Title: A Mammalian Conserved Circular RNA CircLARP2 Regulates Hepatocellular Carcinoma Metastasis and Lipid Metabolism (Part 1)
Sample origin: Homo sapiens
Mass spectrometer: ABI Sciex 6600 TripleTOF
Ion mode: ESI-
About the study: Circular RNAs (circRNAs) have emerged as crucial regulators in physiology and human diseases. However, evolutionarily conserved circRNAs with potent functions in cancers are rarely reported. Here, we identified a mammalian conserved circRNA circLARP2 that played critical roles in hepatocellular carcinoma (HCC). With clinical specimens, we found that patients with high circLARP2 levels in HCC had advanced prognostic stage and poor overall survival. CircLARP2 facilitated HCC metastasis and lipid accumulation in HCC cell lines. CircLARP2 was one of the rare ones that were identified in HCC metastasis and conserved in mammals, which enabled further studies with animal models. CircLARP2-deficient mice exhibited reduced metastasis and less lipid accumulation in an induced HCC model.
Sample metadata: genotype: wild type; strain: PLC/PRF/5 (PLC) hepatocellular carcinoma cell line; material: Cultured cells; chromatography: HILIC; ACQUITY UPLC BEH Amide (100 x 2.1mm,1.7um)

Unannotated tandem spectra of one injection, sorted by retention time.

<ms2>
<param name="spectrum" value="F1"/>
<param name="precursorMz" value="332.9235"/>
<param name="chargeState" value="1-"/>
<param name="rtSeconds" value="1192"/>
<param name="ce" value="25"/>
<mzs>265.1487 215.1993 180.9733 112.9849</mzs>
<intensities>0.250 0.061 0.101 1.000</intensities>
</ms2>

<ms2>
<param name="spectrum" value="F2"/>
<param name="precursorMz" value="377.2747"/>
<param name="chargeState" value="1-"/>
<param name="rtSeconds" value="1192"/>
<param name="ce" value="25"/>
<mzs>360.9079 271.1972 214.1367 172.9407 157.0116 112.9849 104.9531</mzs>
<intensities>0.080 0.082 0.240 0.210 0.106 0.229 1.000</intensities>
</ms2>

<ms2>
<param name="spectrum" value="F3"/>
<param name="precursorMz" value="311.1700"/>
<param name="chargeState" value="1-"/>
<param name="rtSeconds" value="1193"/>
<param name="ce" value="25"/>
<mzs>311.1699 242.9446 215.8530 179.0358 178.1743 175.1274 174.9560 166.2098 154.0357 146.9607 102.9562 92.9272</mzs>
<intensities>1.000 0.011 0.013 0.007 0.007 0.006 0.249 0.007 0.008 0.020 0.011 0.027</intensities>
</ms2>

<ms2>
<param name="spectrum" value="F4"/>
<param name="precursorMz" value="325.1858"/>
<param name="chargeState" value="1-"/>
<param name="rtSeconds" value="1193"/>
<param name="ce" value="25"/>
<mzs>325.1856 265.1482 189.0080 152.1782 144.9037 137.9758 121.9433 119.9454 117.8901 112.9846 104.9531 102.9559 100.8741 92.9271</mzs>
<intensities>1.000 0.012 0.025 0.006 0.014 0.007 0.018 0.010 0.007 0.009 0.033 0.011 0.007 0.011</intensities>
</ms2>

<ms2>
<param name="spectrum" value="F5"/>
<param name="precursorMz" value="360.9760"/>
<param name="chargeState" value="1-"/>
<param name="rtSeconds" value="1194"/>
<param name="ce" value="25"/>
<mzs>301.9081 293.1762 236.1064 224.9944 221.1551 214.9178 193.1574 164.9269 157.0116 112.9848 90.0978 89.0235</mzs>
<intensities>0.129 0.597 1.000 0.168 0.522 0.179 0.098 0.120 0.951 0.240 0.090 0.218</intensities>
</ms2>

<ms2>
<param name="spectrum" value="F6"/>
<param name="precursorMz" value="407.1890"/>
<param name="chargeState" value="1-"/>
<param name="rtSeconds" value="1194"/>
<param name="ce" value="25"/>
<mzs>339.2020 152.9219 119.9464 112.9852 92.9275</mzs>
<intensities>1.000 0.096 0.159 0.128 0.119</intensities>
</ms2>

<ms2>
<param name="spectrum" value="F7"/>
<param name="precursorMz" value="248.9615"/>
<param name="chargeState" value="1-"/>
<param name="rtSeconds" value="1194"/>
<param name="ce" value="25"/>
<mzs>180.9730 112.9849</mzs>
<intensities>0.015 1.000</intensities>
</ms2>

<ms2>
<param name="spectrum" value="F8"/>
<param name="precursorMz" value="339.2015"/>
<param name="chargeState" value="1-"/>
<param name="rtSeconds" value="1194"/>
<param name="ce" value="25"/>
<mzs>339.2013 325.1722 271.2273 203.9379 119.9463 104.9525 102.9561 94.9248 92.9271</mzs>
<intensities>1.000 0.010 0.011 0.017 0.017 0.012 0.013 0.009 0.011</intensities>
</ms2>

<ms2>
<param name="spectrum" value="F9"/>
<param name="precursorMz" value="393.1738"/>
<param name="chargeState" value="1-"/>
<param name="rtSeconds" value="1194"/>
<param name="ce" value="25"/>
<mzs>357.0049 325.1861 125.1198 109.0937 104.9533 102.9562</mzs>
<intensities>0.076 1.000 0.065 0.073 0.177 0.136</intensities>
</ms2>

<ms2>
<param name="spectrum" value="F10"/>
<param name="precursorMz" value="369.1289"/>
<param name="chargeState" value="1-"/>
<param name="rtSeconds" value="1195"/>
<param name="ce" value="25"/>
<mzs>369.1266 331.0073 311.1690 268.7874 232.9360 232.9137 174.9564 164.9266 128.1653 99.0080 96.9217 92.9273</mzs>
<intensities>0.095 0.086 1.000 0.096 0.167 0.107 0.274 0.604 0.087 0.108 0.128 0.111</intensities>
</ms2>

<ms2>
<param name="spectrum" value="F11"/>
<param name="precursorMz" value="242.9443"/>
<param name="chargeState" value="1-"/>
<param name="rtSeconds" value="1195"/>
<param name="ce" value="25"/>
<mzs>197.1044 174.9560 160.9859 148.9564 146.9608 122.8937 115.9210 92.9276 76.0364</mzs>
<intensities>0.018 1.000 0.015 0.018 0.292 0.062 0.018 0.020 0.015</intensities>
</ms2>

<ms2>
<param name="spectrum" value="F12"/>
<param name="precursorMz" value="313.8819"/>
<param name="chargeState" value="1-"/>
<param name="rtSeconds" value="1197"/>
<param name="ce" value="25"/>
<mzs>275.1441 218.0251 201.9940 129.9751 119.9463 92.9274</mzs>
<intensities>0.067 0.092 0.072 0.069 1.000 0.135</intensities>
</ms2>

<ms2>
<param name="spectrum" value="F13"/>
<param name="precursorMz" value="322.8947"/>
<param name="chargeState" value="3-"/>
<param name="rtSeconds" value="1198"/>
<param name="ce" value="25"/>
<mzs>933.7924 645.2054 532.7382 386.0143 314.6885 265.1485 255.2336 254.9258 217.4138 186.9379 125.2601 117.7129 112.9849 109.1353 108.8277 104.9533 102.9561 91.8913 90.4635 80.0072</mzs>
<intensities>0.064 0.062 0.060 0.060 0.048 0.292 0.346 0.098 0.056 0.062 0.052 0.048 0.162 0.053 0.048 0.182 1.000 0.049 0.052 0.047</intensities>
</ms2>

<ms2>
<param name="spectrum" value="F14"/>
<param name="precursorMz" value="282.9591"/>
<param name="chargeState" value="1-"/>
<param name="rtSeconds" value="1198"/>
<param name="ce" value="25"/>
<mzs>146.9828 146.9658 89.0238</mzs>
<intensities>1.000 0.214 0.455</intensities>
</ms2>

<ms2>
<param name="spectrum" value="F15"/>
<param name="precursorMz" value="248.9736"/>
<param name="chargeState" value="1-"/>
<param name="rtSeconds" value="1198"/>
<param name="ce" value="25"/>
<mzs>248.9740 180.9731 112.9850</mzs>
<intensities>0.604 0.019 1.000</intensities>
</ms2>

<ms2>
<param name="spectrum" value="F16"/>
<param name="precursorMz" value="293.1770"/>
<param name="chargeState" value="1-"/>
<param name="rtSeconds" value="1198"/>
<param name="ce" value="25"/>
<mzs>293.1794 236.1060 221.1774 221.1548 220.1464 216.2718 208.0673 157.0117 156.8950 96.9214 92.9270 89.0235 87.8723</mzs>
<intensities>0.635 1.000 0.066 0.777 0.178 0.071 0.049 0.523 0.058 0.063 0.098 0.463 0.044</intensities>
</ms2>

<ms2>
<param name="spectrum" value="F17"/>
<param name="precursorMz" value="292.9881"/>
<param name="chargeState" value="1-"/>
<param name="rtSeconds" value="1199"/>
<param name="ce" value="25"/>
<mzs>236.1060 221.1551 220.1466 217.8909 157.0117 156.8947 96.9213 89.0236</mzs>
<intensities>1.000 0.742 0.161 0.110 0.542 0.086 0.061 0.480</intensities>
</ms2>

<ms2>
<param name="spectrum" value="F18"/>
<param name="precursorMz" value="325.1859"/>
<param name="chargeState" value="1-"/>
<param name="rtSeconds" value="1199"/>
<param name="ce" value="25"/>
<mzs>325.1856 301.9588 265.1468 216.0629 189.0084 121.9436 112.9850 104.9529 102.9561 92.9274</mzs>
<intensities>1.000 0.007 0.014 0.011 0.018 0.018 0.008 0.026 0.010 0.009</intensities>
</ms2>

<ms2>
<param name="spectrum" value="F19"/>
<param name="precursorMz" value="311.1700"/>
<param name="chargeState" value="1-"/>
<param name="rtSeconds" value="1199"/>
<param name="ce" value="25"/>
<mzs>311.1698 255.8740 174.9558 158.9760 146.9606 127.8458 92.9271</mzs>
<intensities>1.000 0.007 0.272 0.010 0.019 0.007 0.029</intensities>
</ms2>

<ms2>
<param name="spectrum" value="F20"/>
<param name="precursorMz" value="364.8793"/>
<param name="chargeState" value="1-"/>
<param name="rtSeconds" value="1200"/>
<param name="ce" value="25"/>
<mzs>297.1546 228.9035 215.2215 160.9157 102.9560 92.9272</mzs>
<intensities>0.311 0.386 0.106 0.109 0.751 1.000</intensities>
</ms2>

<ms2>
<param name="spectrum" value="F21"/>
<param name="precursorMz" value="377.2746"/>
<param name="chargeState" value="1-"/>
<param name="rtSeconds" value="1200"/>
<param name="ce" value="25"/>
<mzs>240.9302 214.1286 172.9408 157.0117 155.8077 112.9852 104.9531 102.9562</mzs>
<intensities>0.093 0.185 0.123 0.085 0.062 0.265 1.000 0.081</intensities>
</ms2>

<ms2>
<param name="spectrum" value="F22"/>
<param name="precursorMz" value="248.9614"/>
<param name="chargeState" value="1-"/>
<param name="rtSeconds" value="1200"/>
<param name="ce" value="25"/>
<mzs>180.9726 112.9849</mzs>
<intensities>0.021 1.000</intensities>
</ms2>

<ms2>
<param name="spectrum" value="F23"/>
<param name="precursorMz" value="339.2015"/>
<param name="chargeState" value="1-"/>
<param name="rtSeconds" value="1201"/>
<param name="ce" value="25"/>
<mzs>339.2012 279.0578 274.8639 203.9368 134.9767 119.9462 102.9561 92.9273</mzs>
<intensities>1.000 0.009 0.009 0.015 0.010 0.025 0.013 0.012</intensities>
</ms2>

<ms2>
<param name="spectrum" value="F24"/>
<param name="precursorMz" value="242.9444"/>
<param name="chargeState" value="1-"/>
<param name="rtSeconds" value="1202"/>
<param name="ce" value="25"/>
<mzs>222.9986 215.2685 213.1252 175.0971 174.9560 152.8163 148.9569 146.9608 122.8937 92.9273</mzs>
<intensities>0.019 0.036 0.017 0.020 1.000 0.020 0.021 0.259 0.077 0.020</intensities>
</ms2>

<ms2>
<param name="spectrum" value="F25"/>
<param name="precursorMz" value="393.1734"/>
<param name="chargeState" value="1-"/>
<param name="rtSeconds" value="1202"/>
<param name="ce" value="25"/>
<mzs>325.1851 325.0451 189.0075 188.8933 121.9437 119.9463 104.9537 102.9568 91.0864</mzs>
<intensities>1.000 0.070 0.150 0.094 0.136 0.088 0.148 0.090 0.067</intensities>
</ms2>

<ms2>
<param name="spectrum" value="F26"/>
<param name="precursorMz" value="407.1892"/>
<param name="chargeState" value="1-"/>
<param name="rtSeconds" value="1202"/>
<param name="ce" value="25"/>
<mzs>339.2003 272.2283 119.9456 113.9836 112.9851 102.9558 92.9275</mzs>
<intensities>1.000 0.130 0.139 0.114 0.137 0.163 0.178</intensities>
</ms2>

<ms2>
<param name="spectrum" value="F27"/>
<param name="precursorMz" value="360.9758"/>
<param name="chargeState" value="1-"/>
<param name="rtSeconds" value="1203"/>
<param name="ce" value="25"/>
<mzs>293.1771 236.1058 224.9944 221.1551 217.8949 157.0115 112.9851 92.9274 89.0236</mzs>
<intensities>0.565 0.807 0.087 0.438 0.106 1.000 0.134 0.085 0.222</intensities>
</ms2>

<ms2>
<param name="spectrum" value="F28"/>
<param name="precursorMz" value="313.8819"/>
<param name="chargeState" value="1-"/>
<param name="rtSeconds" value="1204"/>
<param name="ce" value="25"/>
<mzs>275.8220 217.9348 201.9942 198.2310 190.2035 177.9065 119.9463 92.9274</mzs>
<intensities>0.077 0.057 0.105 0.056 0.059 0.061 1.000 0.108</intensities>
</ms2>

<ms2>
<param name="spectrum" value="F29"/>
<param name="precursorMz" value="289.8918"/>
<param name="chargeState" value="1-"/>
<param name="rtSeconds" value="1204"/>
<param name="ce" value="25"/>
<mzs>221.9034 215.5172 204.4277 177.9125 164.4019 85.8328 78.1901</mzs>
<intensities>0.586 0.257 0.176 1.000 0.160 0.159 0.167</intensities>
</ms2>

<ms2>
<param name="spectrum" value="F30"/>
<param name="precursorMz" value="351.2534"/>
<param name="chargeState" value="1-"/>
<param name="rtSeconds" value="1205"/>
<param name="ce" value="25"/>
<mzs>351.2537 333.0035 293.1796 283.2971 283.2656 236.1060 230.7541 221.1554 198.7959 157.0112 146.9828 146.9656 142.9457 102.9562 89.0232 87.0123</mzs>
<intensities>0.554 0.222 0.222 0.189 1.000 0.622 0.129 0.248 0.138 0.193 0.928 0.622 0.136 0.201 0.181 0.132</intensities>
</ms2>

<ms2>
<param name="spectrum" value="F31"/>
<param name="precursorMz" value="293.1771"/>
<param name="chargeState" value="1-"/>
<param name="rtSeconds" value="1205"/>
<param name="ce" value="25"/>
<mzs>293.1792 236.1059 221.1549 220.1469 210.9965 208.0656 157.0117 156.8951 92.9270 89.0236</mzs>
<intensities>0.620 1.000 0.727 0.155 0.050 0.062 0.430 0.080 0.079 0.418</intensities>
</ms2>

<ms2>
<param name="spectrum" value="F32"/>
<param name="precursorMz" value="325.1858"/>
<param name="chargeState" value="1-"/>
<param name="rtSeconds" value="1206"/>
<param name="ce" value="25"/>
<mzs>325.1856 298.9800 265.1482 248.1964 216.0674 189.0086 143.1199 121.9433 119.9466 112.9851 112.0490 104.9532 102.9558 94.0935 92.9265</mzs>
<intensities>1.000 0.006 0.013 0.007 0.006 0.017 0.006 0.015 0.009 0.008 0.006 0.042 0.013 0.006 0.007</intensities>
</ms2>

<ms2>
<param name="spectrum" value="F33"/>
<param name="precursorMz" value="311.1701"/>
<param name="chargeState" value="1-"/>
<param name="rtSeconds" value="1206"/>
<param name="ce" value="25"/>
<mzs>311.1699 301.9084 174.9559 146.9610 131.1657 106.8977 102.9560 92.9270 77.9794</mzs>
<intensities>1.000 0.007 0.246 0.016 0.007 0.008 0.011 0.022 0.006</intensities>
</ms2>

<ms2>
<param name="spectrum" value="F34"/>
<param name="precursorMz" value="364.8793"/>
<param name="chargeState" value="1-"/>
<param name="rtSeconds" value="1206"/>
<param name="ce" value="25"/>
<mzs>297.1550 228.9039 170.9440 160.9155 126.9411 126.0838 102.9560 92.9273</mzs>
<intensities>0.266 0.287 0.144 0.112 0.064 0.065 0.782 1.000</intensities>
</ms2>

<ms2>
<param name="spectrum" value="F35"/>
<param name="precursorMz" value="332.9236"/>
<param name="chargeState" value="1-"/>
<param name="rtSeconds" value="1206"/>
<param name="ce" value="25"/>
<mzs>284.1259 265.1483 255.8471 197.0441 196.8870 180.9732 112.9850 94.9245 76.9408</mzs>
<intensities>0.027 0.210 0.032 0.036 0.044 0.045 1.000 0.034 0.034</intensities>
</ms2>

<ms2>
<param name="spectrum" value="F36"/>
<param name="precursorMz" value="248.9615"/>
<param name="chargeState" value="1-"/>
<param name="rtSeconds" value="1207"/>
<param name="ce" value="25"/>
<mzs>180.9729 112.9850</mzs>
<intensities>0.022 1.000</intensities>
</ms2>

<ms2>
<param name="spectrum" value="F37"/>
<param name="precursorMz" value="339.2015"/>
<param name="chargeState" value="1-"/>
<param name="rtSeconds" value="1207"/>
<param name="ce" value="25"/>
<mzs>339.2011 214.1492 214.1266 203.9367 129.9757 119.9463 112.9853 102.9562</mzs>
<intensities>1.000 0.021 0.020 0.016 0.010 0.021 0.010 0.014</intensities>
</ms2>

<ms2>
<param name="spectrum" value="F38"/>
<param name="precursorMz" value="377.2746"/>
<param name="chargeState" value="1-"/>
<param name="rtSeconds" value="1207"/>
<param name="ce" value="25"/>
<mzs>240.9300 198.0105 177.1808 157.0115 121.1388 112.9851 109.9164 104.9531 92.9273</mzs>
<intensities>0.124 0.098 0.095 0.175 0.081 0.176 0.080 1.000 0.079</intensities>
</ms2>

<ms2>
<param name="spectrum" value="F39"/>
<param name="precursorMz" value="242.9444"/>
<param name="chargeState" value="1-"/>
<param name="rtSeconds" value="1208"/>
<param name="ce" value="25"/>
<mzs>214.9802 214.9610 174.9560 146.9609 122.8938 120.9971 115.9200 92.9274</mzs>
<intensities>0.031 0.021 1.000 0.236 0.090 0.021 0.024 0.037</intensities>
</ms2>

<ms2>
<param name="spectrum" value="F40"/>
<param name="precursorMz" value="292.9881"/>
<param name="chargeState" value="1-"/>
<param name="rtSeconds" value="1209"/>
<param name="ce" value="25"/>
<mzs>242.2266 236.1061 221.1550 220.1483 157.0114 156.8960 112.9855 92.9274 89.0238</mzs>
<intensities>0.057 1.000 0.870 0.197 0.500 0.109 0.057 0.071 0.468</intensities>
</ms2>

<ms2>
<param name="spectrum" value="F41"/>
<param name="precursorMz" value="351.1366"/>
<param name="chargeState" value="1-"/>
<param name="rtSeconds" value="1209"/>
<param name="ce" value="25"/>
<mzs>351.1360 333.0037 307.0228 293.1789 283.2657 236.1063 221.1552 217.9047 217.1808 157.0120 156.8943 151.0382 146.9825 146.9660 142.9464 129.9753 126.9517 114.9512 102.9563 92.9278</mzs>
<intensities>0.644 0.330 0.156 0.309 1.000 0.402 0.272 0.150 0.108 0.258 0.166 0.115 0.944 0.539 0.135 0.128 0.154 0.162 0.224 0.132</intensities>
</ms2>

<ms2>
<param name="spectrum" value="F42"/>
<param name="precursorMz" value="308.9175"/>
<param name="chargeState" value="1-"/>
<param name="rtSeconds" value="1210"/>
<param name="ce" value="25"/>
<mzs>216.1751 172.9411 112.9848 104.9531 102.9561</mzs>
<intensities>0.028 0.064 0.115 1.000 0.039</intensities>
</ms2>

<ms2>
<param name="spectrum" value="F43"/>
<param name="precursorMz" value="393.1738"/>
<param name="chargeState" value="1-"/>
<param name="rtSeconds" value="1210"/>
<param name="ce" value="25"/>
<mzs>325.1852 121.9440 104.9532 102.9564</mzs>
<intensities>1.000 0.111 0.238 0.081</intensities>
</ms2>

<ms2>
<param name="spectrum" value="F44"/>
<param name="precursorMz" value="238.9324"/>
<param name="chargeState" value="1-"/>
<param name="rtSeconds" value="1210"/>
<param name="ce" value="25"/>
<mzs>214.0864 195.1391 181.0529 171.1028 171.0660 171.0120 170.9444 112.9849 102.9561</mzs>
<intensities>0.024 0.014 0.011 0.021 0.011 0.015 0.022 0.077 1.000</intensities>
</ms2>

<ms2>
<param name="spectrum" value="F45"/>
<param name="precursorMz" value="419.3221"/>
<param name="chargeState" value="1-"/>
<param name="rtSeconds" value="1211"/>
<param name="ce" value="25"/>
<mzs>351.1360 311.9423 285.0178 217.8987 184.0867 153.8847 146.9823 146.9655 142.8214 129.0907</mzs>
<intensities>1.000 0.596 0.572 0.716 0.536 0.482 0.900 0.860 0.504 0.542</intensities>
</ms2>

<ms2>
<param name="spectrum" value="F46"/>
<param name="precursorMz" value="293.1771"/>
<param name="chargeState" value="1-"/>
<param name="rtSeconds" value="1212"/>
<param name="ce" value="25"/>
<mzs>293.1797 238.0647 236.1061 221.1551 220.1480 208.0659 157.0115 156.8954 119.9469 116.9396 89.0236</mzs>
<intensities>0.667 0.045 1.000 0.759 0.203 0.062 0.479 0.130 0.065 0.051 0.450</intensities>
</ms2>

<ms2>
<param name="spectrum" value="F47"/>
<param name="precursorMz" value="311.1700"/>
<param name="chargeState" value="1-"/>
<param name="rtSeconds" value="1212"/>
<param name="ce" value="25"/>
<mzs>311.1699 246.1583 242.9453 215.8532 207.0154 206.2055 174.9560 146.9607 130.9686 92.9272 88.8982</mzs>
<intensities>1.000 0.007 0.011 0.012 0.007 0.007 0.221 0.021 0.007 0.029 0.006</intensities>
</ms2>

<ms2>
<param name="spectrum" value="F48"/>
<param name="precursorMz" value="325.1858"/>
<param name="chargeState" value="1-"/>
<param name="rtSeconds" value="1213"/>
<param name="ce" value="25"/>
<mzs>325.1857 265.1483 241.9443 189.0074 144.9036 121.9435 119.9461 112.9851 104.9529 102.9562 92.9269</mzs>
<intensities>1.000 0.020 0.006 0.015 0.010 0.023 0.013 0.008 0.038 0.011 0.007</intensities>
</ms2>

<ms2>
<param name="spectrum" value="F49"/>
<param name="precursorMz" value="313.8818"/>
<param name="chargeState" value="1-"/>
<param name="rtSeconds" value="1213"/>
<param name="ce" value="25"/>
<mzs>245.9849 215.1850 201.9934 177.9084 123.0869 119.9464 92.9273</mzs>
<intensities>0.062 0.109 0.074 0.070 0.056 1.000 0.090</intensities>
</ms2>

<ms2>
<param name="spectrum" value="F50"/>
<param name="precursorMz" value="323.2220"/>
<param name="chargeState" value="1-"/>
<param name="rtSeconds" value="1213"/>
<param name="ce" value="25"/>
<mzs>323.2213 266.1819 265.1489 255.2341 129.9752 119.9463 112.9849 104.9532 102.9561 101.9924 98.1185</mzs>
<intensities>0.266 0.067 0.351 0.536 0.195 0.855 0.162 0.268 1.000 0.056 0.070</intensities>
</ms2>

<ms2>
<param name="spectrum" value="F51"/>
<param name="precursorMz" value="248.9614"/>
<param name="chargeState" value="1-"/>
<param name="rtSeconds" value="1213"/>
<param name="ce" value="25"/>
<mzs>180.9730 112.9850</mzs>
<intensities>0.019 1.000</intensities>
</ms2>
